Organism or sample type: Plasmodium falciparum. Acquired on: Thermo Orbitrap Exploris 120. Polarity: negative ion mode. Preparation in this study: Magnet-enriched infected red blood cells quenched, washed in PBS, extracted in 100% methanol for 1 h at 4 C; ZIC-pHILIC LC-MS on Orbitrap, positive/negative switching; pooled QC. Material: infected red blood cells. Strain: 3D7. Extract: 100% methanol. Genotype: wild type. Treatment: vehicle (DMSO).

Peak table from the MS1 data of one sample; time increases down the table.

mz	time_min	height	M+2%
717.485	2.50	4.0e5	-
749.490	2.50	3.2e5	-
812.543	2.50	2.5e5	-
326.188	2.50	2.2e5	-
309.174	2.50	1.8e5	-
396.218	2.50	7.0e4	-
257.240	2.51	1.3e5	-
865.572	2.51	1.1e5	-
403.249	2.51	9.1e4	-
307.264	2.53	9.0e4	-
392.761	2.53	8.4e4	-
728.524	2.53	8.1e4	-
265.148	2.54	5.4e5	-
165.041	2.54	3.1e5	-
673.482	2.54	2.6e5	-
718.488	2.54	2.1e5	-
312.172	2.54	1.9e5	-
750.492	2.54	1.3e5	-
839.564	2.54	1.2e5	-
686.477	2.54	8.3e4	-
325.184	2.56	7.5e5	-
297.280	2.56	1.4e5	-
393.769	2.56	9.0e4	-
751.548	2.56	9.0e4	-
327.233	2.57	1.2e5	-
93.021	2.57	8.4e4	-
213.150	2.57	7.5e4	-
766.541	2.59	2.7e5	-
248.080	2.59	1.7e5	-
497.289	2.59	6.7e4	-
318.143	2.59	6.6e4	-
483.273	2.60	5.8e5	-
866.555	2.60	3.3e5	-
737.496	2.60	2.1e5	-
312.299	2.60	1.6e5	-
813.549	2.60	1.2e5	-
702.509	2.60	9.6e4	-
298.156	2.60	9.4e4	-
513.310	2.60	8.0e4	-
397.227	2.60	7.6e4	-
